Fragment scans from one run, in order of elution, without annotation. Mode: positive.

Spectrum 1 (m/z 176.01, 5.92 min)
peak|m/e|rel. int.
1|78.9973|4
2|97.0078|26
3|106.9921|37
4|125.0027|100
5|130.0081|3
6|148.0187|8
7|158.0032|23
8|166.0294|7
9|176.0137|17

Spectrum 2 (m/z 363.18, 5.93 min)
peak|m/e|rel. int.
1|81.0701|15
2|85.0650|15
3|109.0651|13
4|119.0858|12
5|133.1013|17
6|135.0806|15
7|145.1015|13
8|157.1020|16
9|159.1168|14
10|161.0964|12
11|169.1007|13
12|171.1167|13
13|173.0959|17
14|185.1326|16
15|187.1123|13
16|197.1330|13
17|199.1120|18
18|211.1132|13
19|211.1490|14
20|213.1278|14
21|215.1068|13
22|239.1438|18
23|253.1225|15
24|257.1541|15
25|271.1690|13
26|281.1537|18
27|285.1490|20
28|299.1285|14
29|299.1641|35
30|303.1591|14
31|317.1432|20
32|317.1760|19
33|327.1592|33
34|345.1330|22
35|345.1708|50
36|363.1801|100

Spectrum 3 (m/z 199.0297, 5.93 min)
peak|m/e|rel. int.
1|78.9973|4
2|97.0078|18
3|106.9921|42
4|125.0027|100
5|130.0080|2
6|148.0187|4
7|158.0031|46
8|176.0137|30

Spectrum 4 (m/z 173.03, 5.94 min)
peak|m/e|rel. int.
1|97.0078|2
2|99.0034|11
3|122.0194|64
4|132.0037|20
5|150.0144|100
6|173.0303|3

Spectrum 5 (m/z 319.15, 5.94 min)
peak|m/e|rel. int.
1|83.0494|11
2|93.0701|13
3|95.0492|11
4|105.0704|17
5|107.0858|14
6|119.0859|13
7|121.1013|11
8|131.0857|15
9|133.1014|16
10|145.1012|19
11|157.1014|14
12|171.1174|17
13|173.0964|17
14|183.1166|11
15|185.0972|11
16|185.1330|12
17|192.1264|21
18|199.1114|11
19|213.1273|17
20|215.1075|11
21|217.1224|13
22|227.1069|13
23|227.1438|16
24|231.1381|16
25|235.0357|11
26|241.1221|15
27|245.1540|11
28|255.1385|30
29|259.1328|18
30|273.1491|31
31|283.1337|14
32|283.1700|12
33|301.1118|11
34|301.1447|37
35|301.1803|20
36|319.1542|100

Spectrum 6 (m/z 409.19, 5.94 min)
peak|m/e|rel. int.
1|75.0444|60
2|93.0700|35
3|95.0493|33
4|105.0700|31
5|107.0857|50
6|109.0650|44
7|119.0859|36
8|121.0650|34
9|123.0807|29
10|131.0859|29
11|133.1016|43
12|135.0805|47
13|145.1016|42
14|151.0756|29
15|157.1019|44
16|159.0807|30
17|161.0964|38
18|171.1171|32
19|201.0907|30
20|241.1230|28
21|253.1225|29
22|271.1341|31
23|281.1543|30
24|285.1490|31
25|299.1646|33
26|317.1439|28
27|327.1601|57
28|331.1543|31
29|345.1325|29
30|345.1714|69
31|355.1541|29
32|363.1441|36
33|373.1673|58
34|391.1306|38
35|391.1763|51
36|409.1869|100

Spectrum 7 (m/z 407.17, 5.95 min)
peak|m/e|rel. int.
1|81.0702|17
2|91.0545|14
3|93.0701|15
4|95.0494|18
5|105.0700|17
6|107.0857|19
7|109.0651|21
8|109.1015|14
9|119.0858|15
10|121.0650|15
11|123.0806|16
12|133.1013|14
13|135.0807|15
14|145.1011|18
15|157.1017|22
16|171.1178|16
17|187.1122|13
18|189.0913|14
19|197.1330|14
20|255.1381|17
21|269.1530|13
22|283.1324|15
23|297.1494|21
24|301.1430|17
25|315.1594|26
26|325.1440|16
27|325.1809|14
28|343.1551|25
29|343.1916|17
30|361.1657|18
31|371.1460|24
32|371.1912|17
33|375.1460|15
34|389.1575|42
35|389.1993|16
36|407.1689|100

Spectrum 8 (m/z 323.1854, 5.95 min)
peak|m/e|rel. int.
1|93.0701|29
2|95.0855|33
3|101.0600|32
4|105.0700|33
5|107.0858|44
6|109.0648|37
7|119.0851|32
8|121.1014|33
9|123.0808|30
10|133.1012|43
11|143.0858|30
12|145.1014|39
13|147.0809|30
14|151.0755|34
15|157.1017|41
16|159.1171|38
17|161.0965|39
18|171.1171|52
19|175.1124|37
20|187.1125|29
21|189.1279|40
22|199.1120|31
23|203.1069|50
24|217.1228|52
25|231.1379|55
26|241.1227|35
27|245.1170|34
28|259.1332|74
29|259.1693|33
30|277.1437|57
31|287.1281|48
32|287.1641|43
33|305.0999|30
34|305.1382|100
35|305.1747|72
36|323.1844|91

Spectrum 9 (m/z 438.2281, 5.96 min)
peak|m/e|rel. int.
1|80.0498|12
2|93.0575|7
3|107.0494|2
4|135.0806|20
5|136.0759|5
6|161.0968|1
7|173.0965|1
8|191.1071|1
9|209.1176|5
10|438.2284|100

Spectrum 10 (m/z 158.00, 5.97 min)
peak|m/e|rel. int.
1|78.9972|8
2|97.0077|44
3|106.9920|42
4|125.0025|100
5|130.0079|2
6|148.0186|3

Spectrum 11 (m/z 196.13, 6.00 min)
peak|m/e|rel. int.
1|105.0700|3
2|107.0856|2
3|122.0966|2
4|133.0650|2
5|150.0916|10
6|150.1278|3
7|178.1230|100
8|196.1336|88

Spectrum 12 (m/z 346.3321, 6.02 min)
peak|m/e|rel. int.
1|81.0702|23
2|93.0700|8
3|95.0494|7
4|95.0857|29
5|105.0700|7
6|107.0861|13
7|109.0650|6
8|109.1014|18
9|119.0853|14
10|121.1016|14
11|131.0857|6
12|137.0964|24
13|145.1015|6
14|147.0808|8
15|149.0966|6
16|159.0808|5
17|165.0913|17
18|168.9514|18
19|171.1169|16
20|183.1016|17
21|191.1065|6
22|237.1122|7
23|245.0767|6
24|251.1297|5
25|271.9564|16
26|279.1221|12
27|282.1571|11
28|293.1386|5
29|305.1350|7
30|310.3102|100
31|311.1496|7
32|314.1736|23
33|328.1589|28
34|328.1952|12
35|328.3212|66
36|346.3320|69

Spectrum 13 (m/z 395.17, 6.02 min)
peak|m/e|rel. int.
1|93.0702|25
2|95.0494|27
3|95.0859|24
4|105.0700|22
5|107.0856|36
6|109.0647|30
7|109.1014|22
8|119.0858|26
9|121.1015|23
10|123.0806|25
11|133.1014|27
12|135.0807|24
13|145.1013|30
14|147.0809|24
15|157.1016|22
16|161.0964|24
17|171.1170|30
18|173.0963|23
19|181.0420|23
20|182.0455|27
21|185.1328|23
22|229.1236|27
23|235.0838|27
24|241.1593|22
25|243.1383|22
26|250.1072|22
27|257.1543|25
28|271.1332|34
29|285.1479|31
30|299.1276|23
31|313.1429|37
32|317.1389|26
33|331.1546|67
34|359.1499|46
35|377.1602|50
36|395.1648|100

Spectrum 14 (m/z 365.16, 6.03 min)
peak|m/e|rel. int.
1|85.0286|27
2|107.0859|19
3|109.0652|22
4|119.0859|17
5|123.0806|17
6|131.0856|17
7|145.1014|18
8|149.0964|21
9|154.0628|53
10|157.1015|20
11|159.0810|17
12|159.1172|25
13|161.0965|17
14|171.1173|24
15|173.0966|17
16|175.1124|16
17|185.1328|17
18|206.1049|17
19|213.1282|19
20|227.1066|18
21|231.1375|17
22|241.1226|18
23|255.1384|25
24|259.1337|24
25|273.1494|19
26|283.1326|22
27|301.1434|39
28|301.1796|18
29|305.1378|16
30|319.1544|37
31|323.0248|30
32|329.1381|27
33|329.1758|30
34|347.1491|49
35|347.1869|28
36|365.1586|100

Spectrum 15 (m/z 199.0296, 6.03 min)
peak|m/e|rel. int.
1|78.9973|3
2|97.0078|17
3|106.9921|41
4|125.0027|100
5|148.0187|3
6|158.0032|45
7|176.0137|29

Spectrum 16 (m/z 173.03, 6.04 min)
peak|m/e|rel. int.
1|97.0077|3
2|99.0034|12
3|122.0194|66
4|132.0037|21
5|150.0143|100
6|173.0303|3

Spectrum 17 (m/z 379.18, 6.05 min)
peak|m/e|rel. int.
1|93.0701|19
2|95.0492|24
3|95.0859|17
4|105.0702|18
5|107.0857|19
6|109.0651|25
7|119.0860|22
8|123.0808|22
9|131.0858|18
10|135.0810|17
11|145.1014|19
12|157.1015|18
13|159.0809|18
14|159.1171|21
15|161.0969|22
16|171.1173|24
17|173.0966|28
18|183.1171|21
19|199.1125|17
20|229.1229|18
21|241.1226|19
22|255.1372|23
23|269.1542|40
24|287.1632|24
25|297.1487|31
26|301.1442|27
27|315.1226|22
28|315.1594|54
29|319.1546|25
30|325.1442|18
31|333.1332|19
32|333.1703|36
33|343.1549|36
34|361.1282|20
35|361.1654|59
36|379.1745|100

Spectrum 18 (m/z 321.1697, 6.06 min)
peak|m/e|rel. int.
1|105.0702|19
2|107.0855|16
3|109.0651|17
4|119.0859|16
5|121.1014|15
6|145.1014|21
7|151.0757|39
8|157.1011|17
9|159.0809|16
10|159.1171|19
11|171.1163|16
12|173.0967|17
13|175.1122|16
14|177.0550|20
15|177.0917|18
16|187.1120|15
17|201.0919|16
18|203.1062|16
19|215.1074|18
20|215.1439|23
21|217.1224|22
22|219.1017|39
23|225.1281|17
24|229.1227|23
25|233.1169|15
26|243.1381|67
27|245.1177|19
28|257.1538|33
29|261.1101|15
30|261.1486|35
31|275.1280|17
32|275.1644|30
33|285.1489|33
34|303.1242|19
35|303.1593|93
36|321.1695|100

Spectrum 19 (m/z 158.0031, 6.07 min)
peak|m/e|rel. int.
1|78.9972|9
2|97.0077|45
3|106.9920|43
4|125.0025|100
5|130.0079|2
6|148.0185|4
7|158.0030|2

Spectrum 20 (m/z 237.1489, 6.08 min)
peak|m/e|rel. int.
1|81.0701|2
2|83.0494|2
3|85.0285|2
4|91.0543|2
5|93.0700|4
6|95.0493|2
7|97.0649|1
8|99.0442|4
9|105.0701|2
10|107.0856|3
11|109.0649|6
12|117.0699|2
13|119.0857|3
14|121.0649|6
15|121.1012|2
16|131.0856|4
17|133.1013|3
18|135.0805|7
19|135.1169|2
20|137.0598|7
21|139.0755|4
22|144.0935|3
23|149.0963|2
24|149.1327|2
25|151.0756|3
26|153.0912|2
27|159.1171|31
28|161.0963|3
29|163.0756|10
30|173.1328|3
31|177.1276|9
32|181.0861|17
33|191.1433|2
34|201.1275|2
35|219.1383|10
36|237.1488|100

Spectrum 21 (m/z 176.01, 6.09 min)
peak|m/e|rel. int.
1|78.9973|4
2|97.0077|26
3|106.9921|37
4|125.0027|100
5|130.0080|3
6|148.0187|9
7|158.0031|23
8|166.0293|6
9|176.0136|16

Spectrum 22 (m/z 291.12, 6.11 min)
peak|m/e|rel. int.
1|91.0545|16
2|93.0701|24
3|95.0494|19
4|95.0856|18
5|105.0702|24
6|107.0858|18
7|109.0650|20
8|119.0858|22
9|121.0650|41
10|135.0808|24
11|143.0860|17
12|145.1018|21
13|147.0806|22
14|157.1016|38
15|159.1171|17
16|161.0962|25
17|171.0808|18
18|171.1171|26
19|185.0966|27
20|185.1333|19
21|187.1125|17
22|189.0914|17
23|203.1072|17
24|213.0909|20
25|213.1274|21
26|217.1222|21
27|227.1074|22
28|227.1440|20
29|231.1011|26
30|231.1376|28
31|245.1171|28
32|245.1534|29
33|255.1383|25
34|273.1131|33
35|273.1494|46
36|291.1221|100

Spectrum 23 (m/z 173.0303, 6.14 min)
peak|m/e|rel. int.
1|97.0077|2
2|99.0034|11
3|122.0194|64
4|132.0037|20
5|150.0144|100
6|173.0303|3

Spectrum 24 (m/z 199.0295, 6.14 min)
peak|m/e|rel. int.
1|78.9973|4
2|97.0077|18
3|106.9921|41
4|125.0026|100
5|130.0080|2
6|148.0187|3
7|158.0031|46
8|176.0136|30

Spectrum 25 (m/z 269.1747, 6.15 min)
peak|m/e|rel. int.
1|81.0700|17
2|93.0701|25
3|95.0855|21
4|97.0652|17
5|99.0443|16
6|105.0700|17
7|107.0857|34
8|109.0648|21
9|109.1015|42
10|119.0859|25
11|121.1014|32
12|123.0807|46
13|127.1120|24
14|135.0807|21
15|135.1169|49
16|137.0963|28
17|145.1013|32
18|147.0811|17
19|149.0971|17
20|159.1174|16
21|163.1120|31
22|165.0913|28
23|173.0966|20
24|177.0914|23
25|183.1020|100
26|191.1070|35
27|205.1221|22
28|209.1173|19
29|219.1020|21
30|223.0766|43
31|223.1333|16
32|233.1184|19
33|233.1540|59
34|237.1122|19
35|251.1275|28
36|251.1647|30

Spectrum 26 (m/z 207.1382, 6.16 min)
peak|m/e|rel. int.
1|81.0703|3
2|83.0495|10
3|91.0545|2
4|93.0702|3
5|95.0494|3
6|95.0857|11
7|105.0701|8
8|107.0857|7
9|109.0650|6
10|109.1013|3
11|117.0701|2
12|119.0858|10
13|121.1014|8
14|123.0807|100
15|133.0650|4
16|133.1013|7
17|135.0808|2
18|137.0964|3
19|137.1329|3
20|143.0855|3
21|145.1013|3
22|147.0807|8
23|147.1170|10
24|149.0965|14
25|151.0757|4
26|161.0601|3
27|161.0965|12
28|161.1331|11
29|165.0916|4
30|165.1276|10
31|169.0865|3
32|171.1173|10
33|174.1043|3
34|189.0915|6
35|189.1277|32
36|207.1385|74

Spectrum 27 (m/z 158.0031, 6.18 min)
peak|m/e|rel. int.
1|78.9972|8
2|97.0077|44
3|106.9920|42
4|125.0026|100
5|130.0079|2
6|148.0186|3

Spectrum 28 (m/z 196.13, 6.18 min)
peak|m/e|rel. int.
1|105.0701|3
2|107.0858|2
3|113.9640|5
4|131.9745|3
5|133.0650|2
6|150.0916|10
7|150.1280|3
8|164.0701|2
9|178.1230|100
10|196.1336|76

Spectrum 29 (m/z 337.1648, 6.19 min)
peak|m/e|rel. int.
1|93.0702|32
2|95.0493|15
3|105.0704|15
4|107.0858|26
5|109.0648|16
6|109.1016|13
7|119.0858|19
8|123.0805|14
9|131.0857|15
10|133.1014|13
11|135.1169|23
12|145.1015|15
13|147.0808|13
14|149.0968|16
15|151.0762|15
16|155.1071|18
17|157.1013|18
18|159.1173|16
19|161.0965|15
20|171.1176|15
21|177.0912|16
22|185.1330|16
23|199.1123|15
24|213.1280|13
25|227.1442|18
26|231.1385|24
27|241.1231|15
28|245.1165|13
29|245.1541|19
30|255.1384|17
31|259.1327|18
32|273.1491|31
33|291.1593|20
34|301.1433|26
35|319.1547|47
36|337.1638|100

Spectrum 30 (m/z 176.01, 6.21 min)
peak|m/e|rel. int.
1|78.9973|4
2|97.0078|26
3|106.9921|37
4|125.0027|100
5|130.0081|3
6|148.0187|8
7|158.0032|23
8|166.0294|7
9|176.0137|16

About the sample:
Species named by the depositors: Pseudonitzschia
MS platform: Q-Exactive
Setting: coastal seawater site
Extract: unfiltered
Material: coastal seawater dissolved organic matter
Project: Pseudonitzschia Metabolomes
